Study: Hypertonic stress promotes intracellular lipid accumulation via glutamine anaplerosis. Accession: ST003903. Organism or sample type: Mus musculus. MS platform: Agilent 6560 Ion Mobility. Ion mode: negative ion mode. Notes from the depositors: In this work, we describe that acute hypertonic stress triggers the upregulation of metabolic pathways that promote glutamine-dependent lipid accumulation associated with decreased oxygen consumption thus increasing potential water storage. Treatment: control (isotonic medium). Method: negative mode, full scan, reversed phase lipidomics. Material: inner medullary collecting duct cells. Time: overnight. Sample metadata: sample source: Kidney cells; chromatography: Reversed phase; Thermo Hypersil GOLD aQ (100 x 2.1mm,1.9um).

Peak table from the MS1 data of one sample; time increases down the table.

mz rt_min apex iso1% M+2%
737.0405 10.99 1.1e4 - -
273.0098 10.99 1.1e4 - -
673.0356 10.99 1.0e4 - -
555.0233 10.99 1.0e4 - -
585.0273 10.99 1.0e4 - -
294.9985 10.99 1.0e4 - -
425.0124 10.99 9.8e3 - -
303.0028 10.99 9.8e3 - -
811.0473 10.99 9.5e3 - -
734.4791 10.99 9.3e3 - -
252.9908 10.99 9.3e3 - -
897.0543 10.99 9.0e3 - -
846.5804 10.99 8.6e3 - -
810.5143 10.99 8.1e3 - -
202.9941 10.99 7.8e3 - -
945.0584 10.99 7.6e3 - -
437.0171 11.01 1.4e4 - -
465.0173 11.01 1.4e4 - -
415.0143 11.01 1.4e4 - -
333.0091 11.01 1.4e4 - -
286.9987 11.01 1.3e4 - -
242.9912 11.01 1.3e4 - -
321.0072 11.01 1.2e4 - -
429.0155 11.01 1.2e4 - -
551.0252 11.01 1.2e4 - -
549.0222 11.01 1.2e4 - -
561.0268 11.01 1.2e4 - -
180.9905 11.01 1.1e4 - -
665.0349 11.01 1.1e4 - -
685.0377 11.01 1.1e4 - -
615.0298 11.01 1.0e4 - -
475.0193 11.01 1.0e4 - -
347.0093 11.01 9.8e3 - -
263.0021 11.01 9.6e3 - -
311.0042 11.01 9.0e3 - -
455.0152 11.02 1.4e4 - -
519.0224 11.02 1.2e4 - -
485.0170 11.02 1.1e4 - -
493.0208 11.02 1.1e4 - -
577.0267 11.02 1.1e4 - -
655.0332 11.02 9.9e3 - -
603.0288 11.02 9.8e3 - -
459.0163 11.02 9.6e3 - -
797.0458 11.02 9.2e3 - -
222.9982 11.02 9.2e3 - -
833.0491 11.02 8.6e3 - -
505.0181 11.04 1.2e4 - -
597.0278 11.04 1.2e4 - -
453.0145 11.04 1.1e4 - -
533.0232 11.04 1.1e4 - -
267.0002 11.04 1.1e4 - -
657.0354 11.04 1.0e4 - -
587.0270 11.04 1.0e4 - -
457.0179 11.04 1.0e4 - -
481.0165 11.04 9.8e3 - -
251.0031 11.04 9.6e3 - -
781.0453 11.04 9.3e3 - -
817.0503 11.04 9.2e3 - -
801.0457 11.04 9.1e3 - -
232.9846 11.04 7.9e3 - -
529.0239 11.06 1.3e4 - -
629.0301 11.06 1.1e4 - -
619.0298 11.06 1.0e4 - -
751.0422 11.06 9.7e3 - -
849.0511 11.06 8.8e3 - -
851.0502 11.06 8.7e3 - -
787.0442 11.07 9.1e3 - -
165.0186 11.11 1.2e4 - -
511.3982 11.12 1.4e4 - -
565.5184 11.14 2.1e4 43 -
737.6226 11.14 2.0e4 - -
538.3940 11.14 2.0e4 - -
495.4412 11.14 1.8e4 - -
523.4718 11.14 1.6e4 - -
553.4828 11.14 1.5e4 - -
539.3940 11.14 1.4e4 - -
523.5050 11.14 1.3e4 - -
539.4657 11.14 1.3e4 - -
383.2793 11.14 1.3e4 - -
453.3944 11.14 1.3e4 - -
511.4345 11.14 1.3e4 - -
508.4808 11.14 1.2e4 - -
509.4188 11.14 1.2e4 - -
581.5441 11.14 1.1e4 - -
467.4082 11.14 1.1e4 - -
425.3620 11.14 1.1e4 - -
317.1591 11.14 1.1e4 - -
271.1906 11.14 1.0e4 - -
441.3203 11.14 1.0e4 - -
525.4123 11.14 9.8e3 - -
411.3469 11.14 9.6e3 - -
515.3196 11.14 9.4e3 - -
621.5452 11.16 2.3e4 43 -
581.5122 11.16 2.2e4 - -
705.4695 11.16 1.9e4 - -
481.4265 11.16 1.6e4 - -
823.6647 11.16 1.6e4 - -
665.6028 11.16 1.5e4 - -
579.5327 11.16 1.5e4 - -
780.5177 11.16 1.5e4 - -
551.4666 11.16 1.5e4 - -
577.5187 11.16 1.4e4 - -
639.5430 11.16 1.4e4 - -
503.2839 11.16 1.4e4 - -
605.3519 11.16 1.4e4 - -
575.2906 11.16 1.4e4 - -
565.3058 11.16 1.3e4 - -
341.2323 11.16 1.3e4 - -
625.3384 11.16 1.3e4 - -
523.2731 11.16 1.3e4 - -
559.2646 11.16 1.3e4 - -
569.3031 11.16 1.3e4 - -
369.2636 11.16 1.3e4 - -
621.3260 11.16 1.2e4 - -
459.2549 11.16 1.2e4 - -
863.6890 11.16 1.2e4 - -
792.5525 11.16 1.2e4 - -
661.5743 11.16 1.2e4 - -
467.3725 11.16 1.2e4 - -
763.6311 11.16 1.2e4 - -
559.3084 11.16 1.2e4 - -
169.0865 11.16 1.1e4 - -
805.6470 11.16 1.1e4 - -
681.3671 11.16 1.1e4 - -
739.6014 11.16 1.1e4 - -
575.3431 11.16 1.1e4 - -
199.0057 11.16 1.1e4 - -
713.3784 11.16 1.1e4 - -
299.2218 11.16 1.1e4 - -
610.5481 11.16 1.1e4 - -
739.6402 11.16 1.1e4 - -
570.2788 11.16 1.1e4 - -
517.2990 11.16 1.1e4 - -
667.5857 11.16 1.1e4 - -
612.3119 11.16 1.1e4 - -
327.2164 11.16 1.1e4 - -
644.3206 11.16 1.1e4 - -
749.3947 11.16 1.1e4 - -
429.2471 11.16 1.1e4 - -
369.3001 11.16 1.0e4 - -
509.4556 11.16 1.0e4 - -
471.2578 11.16 1.0e4 - -
489.2304 11.16 1.0e4 - -
439.3776 11.16 1.0e4 - -
783.6327 11.16 1.0e4 - -
512.2372 11.16 1.0e4 - -
588.2936 11.16 1.0e4 - -
671.3452 11.16 9.9e3 - -
667.5116 11.16 9.9e3 - -
399.2729 11.16 9.9e3 - -
667.3612 11.16 9.7e3 - -
515.2452 11.16 9.6e3 - -
355.2478 11.16 9.6e3 - -
608.2909 11.16 9.4e3 - -
443.2264 11.16 9.4e3 - -
411.3094 11.16 9.3e3 - -
501.3032 11.16 9.0e3 - -
788.5334 11.17 2.1e4 63 -
155.0711 11.17 2.0e4 - -
511.3240 11.17 2.0e4 - -
707.6026 11.17 2.0e4 - -
489.2718 11.17 2.0e4 - -
709.5941 11.17 2.0e4 53 -
813.4795 11.17 1.8e4 - -
717.4702 11.17 1.8e4 - -
663.5878 11.17 1.8e4 - -
605.5496 11.17 1.8e4 - -
765.6224 11.17 1.8e4 63 83
808.5449 11.17 1.8e4 81 -
869.5146 11.17 1.7e4 - -
747.6153 11.17 1.7e4 - -
747.3830 11.17 1.7e4 - -
563.3040 11.17 1.6e4 - -
547.3109 11.17 1.6e4 - -
677.5689 11.17 1.6e4 - -
215.0920 11.17 1.5e4 - -
545.2941 11.17 1.5e4 - -
613.3188 11.17 1.5e4 - -
735.6452 11.17 1.5e4 - -
579.4980 11.17 1.5e4 - -
619.3181 11.17 1.4e4 - -
639.5553 11.17 1.4e4 - -
659.3476 11.17 1.4e4 - -
705.3470 11.17 1.4e4 - -
403.1963 11.17 1.4e4 - -
587.3114 11.17 1.4e4 - -
273.1338 11.17 1.4e4 - -
137.0604 11.17 1.4e4 - -
549.3253 11.17 1.4e4 - -
809.6645 11.17 1.4e4 - -
601.3073 11.17 1.4e4 - -
533.2945 11.17 1.4e4 - -
607.3157 11.17 1.4e4 - -
487.2494 11.17 1.4e4 - -
139.0762 11.17 1.3e4 - -
491.2764 11.17 1.3e4 - -
521.2574 11.17 1.3e4 - -
541.2778 11.17 1.3e4 - -
791.6541 11.17 1.3e4 - -
597.3092 11.17 1.3e4 - -
589.3560 11.17 1.3e4 - -
723.6428 11.17 1.3e4 - -
517.2557 11.17 1.3e4 - -
285.2064 11.17 1.3e4 - -
345.1549 11.17 1.3e4 - -
637.3312 11.17 1.3e4 - -
259.1180 11.17 1.3e4 - -
639.3463 11.17 1.3e4 - -
633.3212 11.17 1.2e4 - -
810.5572 11.17 1.2e4 - -
357.1893 11.17 1.2e4 - -
475.2550 11.17 1.2e4 - -
825.6620 11.17 1.2e4 - -
585.3034 11.17 1.2e4 - -
599.3148 11.17 1.2e4 - -
687.3430 11.17 1.2e4 - -
143.0711 11.17 1.2e4 - -
623.3360 11.17 1.1e4 - -
641.3420 11.17 1.1e4 - -
433.2417 11.17 1.1e4 - -
691.3579 11.17 1.1e4 - -
705.6005 11.17 1.1e4 - -
731.3820 11.17 1.1e4 - -
673.3499 11.17 1.1e4 - -
521.2942 11.17 1.1e4 - -
701.3722 11.17 1.1e4 - -
273.0974 11.17 1.1e4 - -
339.1994 11.17 1.1e4 - -
707.3630 11.17 1.1e4 - -
614.3104 11.17 1.1e4 - -
756.5183 11.17 1.1e4 - -
867.6925 11.17 1.1e4 - -
545.2541 11.17 1.1e4 - -
515.2823 11.17 1.1e4 - -
327.2532 11.17 1.1e4 - -
610.3029 11.17 1.1e4 - -
535.5077 11.17 1.0e4 - -
736.6147 11.17 1.0e4 - -
391.1968 11.17 1.0e4 - -
789.4217 11.17 1.0e4 - -
909.7170 11.17 1.0e4 - -
735.3860 11.17 9.9e3 - -
715.3783 11.17 9.7e3 - -
359.1697 11.17 9.6e3 - -
628.3172 11.17 9.6e3 - -
553.3008 11.17 9.6e3 - -
782.6199 11.17 9.6e3 - -
185.0815 11.19 2.3e4 - -
231.0870 11.19 2.2e4 - -
127.0399 11.19 2.1e4 - -
758.5285 11.19 1.9e4 68 -
749.6263 11.19 1.8e4 51 101
719.6167 11.19 1.8e4 58 -
793.6595 11.19 1.8e4 57 107
665.5649 11.19 1.8e4 - -
623.5551 11.19 1.7e4 - -
521.4927 11.19 1.6e4 - -
807.6602 11.19 1.6e4 - -
768.5543 11.19 1.6e4 - -
431.2270 11.19 1.6e4 - -
491.2822 11.19 1.5e4 - -
297.1527 11.19 1.5e4 - -
129.0555 11.19 1.5e4 - -
841.5111 11.19 1.5e4 - -
507.2777 11.19 1.4e4 - -
387.2010 11.19 1.4e4 - -
777.6591 11.19 1.4e4 - -
723.6087 11.19 1.4e4 - -
187.0607 11.19 1.4e4 - -
447.2216 11.19 1.4e4 - -
677.6032 11.19 1.4e4 - -
415.2323 11.19 1.4e4 - -
265.1476 11.19 1.3e4 - -
503.2453 11.19 1.3e4 - -
445.2430 11.19 1.3e4 - -
733.3842 11.19 1.3e4 - -
313.2378 11.19 1.3e4 - -
589.3005 11.19 1.3e4 - -
473.2340 11.19 1.3e4 - -
781.6374 11.19 1.2e4 - -
315.1442 11.19 1.2e4 - -
677.3529 11.19 1.2e4 - -
449.2375 11.19 1.2e4 - -
529.2989 11.19 1.2e4 - -
615.3155 11.19 1.2e4 - -
849.6882 11.19 1.2e4 - -
493.2626 11.19 1.2e4 - -
865.6937 11.19 1.2e4 - -
643.3389 11.19 1.2e4 - -
535.2694 11.19 1.2e4 - -
429.2110 11.19 1.2e4 - -
834.5297 11.19 1.2e4 - -
535.3119 11.19 1.2e4 - -
679.3631 11.19 1.1e4 - -
287.1158 11.19 1.1e4 - -
605.2974 11.19 1.1e4 - -
477.2683 11.19 1.1e4 - -
519.2787 11.19 1.1e4 - -
661.3499 11.19 1.1e4 - -
665.3496 11.19 1.1e4 - -
355.2846 11.19 1.1e4 - -
201.0764 11.19 1.1e4 - -
329.1597 11.19 1.1e4 - -
571.2895 11.19 1.1e4 - -
626.3017 11.19 1.0e4 - -
525.2811 11.19 1.0e4 - -
907.7156 11.19 1.0e4 - -
483.3666 11.19 1.0e4 - -
529.2529 11.19 1.0e4 - -
893.7092 11.19 9.7e3 - -
299.1492 11.19 9.7e3 - -
609.5441 11.21 2.3e4 - -
691.5864 11.21 1.9e4 - -
459.2275 11.21 1.9e4 - -
649.5744 11.21 1.9e4 - -
681.5883 11.21 1.8e4 - -
679.6186 11.21 1.7e4 - -
766.5316 11.21 1.7e4 63 -
781.4864 11.21 1.4e4 - -
461.2370 11.21 1.4e4 - -
649.6091 11.21 1.3e4 - -
373.1857 11.21 1.3e4 - -
680.5882 11.21 1.3e4 - -
683.3719 11.21 1.2e4 - -
527.2712 11.21 1.2e4 - -
835.6826 11.21 1.2e4 - -
567.4603 11.21 1.1e4 - -
591.5342 11.21 1.1e4 - -
733.6224 11.21 1.1e4 - -
567.4970 11.21 1.1e4 - -
425.3264 11.21 9.8e3 - -
918.5462 11.24 1.4e4 74 -
803.0474 11.26 1.0e4 - -
799.0478 11.26 9.0e3 - -
751.0498 11.27 8.4e3 - -
585.0302 11.27 8.3e3 - -
747.0445 11.29 9.6e3 - -
525.0230 11.31 9.8e3 - -
697.0390 11.31 9.8e3 - -
664.4186 11.31 8.2e3 - -
451.0114 11.32 1.3e4 - -
561.0267 11.32 1.1e4 - -
551.0264 11.32 1.1e4 - -
297.0018 11.32 1.0e4 - -
305.0063 11.32 1.0e4 - -
162.9826 11.32 1.0e4 - -
599.0271 11.32 9.6e3 - -
765.0491 11.32 7.8e3 - -
685.5284 11.34 1.4e4 44 -
359.0038 11.34 1.2e4 - -
345.0077 11.34 1.1e4 - -
264.9915 11.34 1.0e4 - -
209.0029 11.34 1.0e4 - -
505.0223 11.34 9.2e3 - -
373.0099 11.36 1.4e4 - -
280.9984 11.36 1.3e4 - -
786.5185 11.36 1.3e4 - -
317.0032 11.36 1.2e4 - -
325.0015 11.36 1.1e4 - -
463.0156 11.36 1.1e4 - -
387.0123 11.36 1.1e4 - -
365.0116 11.36 1.0e4 - -
701.0385 11.36 1.0e4 - -
321.0074 11.36 9.3e3 - -
273.0085 11.36 8.4e3 - -
271.0020 11.36 7.7e3 - -
867.5379 11.37 2.0e4 - -
813.5362 11.37 1.7e4 46 -
529.0235 11.37 1.2e4 - -
226.9962 11.37 1.2e4 - -
241.0086 11.37 1.1e4 - -
313.0054 11.37 1.1e4 - -
274.9985 11.37 1.1e4 - -
499.0191 11.37 1.0e4 - -
303.0026 11.37 1.0e4 - -
1475.0745 11.37 9.5e3 89 -
186.9991 11.37 9.4e3 - -
660.4601 11.39 2.1e4 43 -
323.0085 11.39 1.3e4 - -
383.0111 11.39 1.3e4 - -
236.9968 11.39 1.2e4 - -
194.9894 11.39 1.2e4 - -
481.0160 11.39 1.1e4 - -
304.9974 11.39 1.1e4 - -
443.0154 11.39 1.0e4 - -
715.0397 11.39 1.0e4 - -
507.0210 11.39 9.6e3 - -
573.0277 11.39 9.6e3 - -
405.0140 11.41 1.3e4 - -
433.0135 11.41 1.3e4 - -
415.0134 11.41 1.2e4 - -
242.9909 11.41 1.2e4 - -
399.0106 11.41 1.1e4 - -
633.0322 11.41 1.1e4 - -
543.0252 11.41 1.0e4 - -
254.9868 11.41 1.0e4 - -
605.0305 11.41 9.6e3 - -
273.0147 11.41 9.4e3 - -
267.0042 11.41 9.2e3 - -
219.0042 11.41 8.7e3 - -
